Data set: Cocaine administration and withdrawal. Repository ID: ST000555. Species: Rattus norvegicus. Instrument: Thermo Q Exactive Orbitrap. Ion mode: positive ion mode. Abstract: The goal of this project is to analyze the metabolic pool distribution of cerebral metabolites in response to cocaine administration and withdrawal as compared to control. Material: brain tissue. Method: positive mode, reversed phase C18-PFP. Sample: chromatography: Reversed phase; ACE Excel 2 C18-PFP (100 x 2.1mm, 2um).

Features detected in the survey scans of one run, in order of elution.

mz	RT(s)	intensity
534.2	38	3.1e4
811.8	38	3.1e4
828.2	38	3.0e4
685.0	38	3.0e4
764.0	38	3.0e4
805.1	38	2.9e4
802.7	38	2.9e4
453.0	38	2.9e4
658.3	38	2.9e4
561.1	38	2.8e4
218.1	38	2.8e4
330.0	38	1.0e5
979.8	38	9.5e4
348.9	38	8.8e4
807.6	38	7.1e4
971.6	38	7.0e4
954.4	38	6.5e4
112.1	38	5.9e4
701.9	38	5.7e4
895.0	38	5.6e4
734.8	38	5.6e4
891.9	38	5.6e4
786.6	38	5.4e4
982.4	38	5.2e4
846.7	38	5.1e4
794.7	38	5.1e4
683.1	38	5.0e4
773.7	38	4.8e4
760.0	38	4.6e4
862.9	38	4.5e4
208.2	38	4.2e4
818.3	38	4.2e4
876.6	38	4.1e4
731.6	38	3.9e4
866.7	38	3.9e4
586.9	38	3.9e4
922.7	38	3.9e4
969.4	38	3.9e4
843.3	38	3.8e4
833.7	38	3.7e4
575.1	38	3.7e4
991.9	38	3.6e4
939.3	38	3.6e4
849.6	38	3.5e4
867.8	38	3.5e4
729.6	38	3.4e4
661.0	38	3.2e4
740.3	38	3.2e4
903.0	38	3.2e4
692.3	38	3.0e4
636.8	38	2.8e4
222.2	38	7.2e4
318.2	38	7.2e4
337.2	38	6.3e4
339.9	38	6.2e4
680.8	38	5.6e4
998.4	38	4.3e4
976.5	38	4.2e4
951.6	38	3.6e4
201.1	38	3.3e4
858.8	38	2.9e4
340.9	39	1.1e5
126.1	39	8.4e4
430.8	39	6.6e4
555.9	39	6.6e4
304.7	39	6.4e4
238.1	39	5.5e4
685.7	39	4.5e4
871.4	39	3.7e4
880.7	39	3.0e4
642.8	39	2.9e4
107.9	39	8.0e4
236.7	39	6.8e4
362.8	39	5.8e4
245.1	39	4.0e4
370.5	39	3.4e4
386.2	39	3.0e4
273.0	40	1.0e5
249.1	40	6.9e4
180.0	40	1.3e5
305.9	40	8.5e4
313.1	40	3.7e4
265.1	40	8.4e4
326.9	40	6.5e4
130.2	40	4.4e4
333.0	40	3.2e4
84.2	40	2.9e4
333.7	41	1.0e5
174.2	41	5.7e4
367.9	41	1.2e5
357.0	41	1.2e5
241.1	41	1.2e5
374.8	41	9.5e4
332.1	41	6.3e4
378.1	41	6.1e4
349.1	41	6.1e4
356.0	41	5.7e4
246.0	41	5.4e4
339.1	41	5.0e4
373.9	41	4.7e4
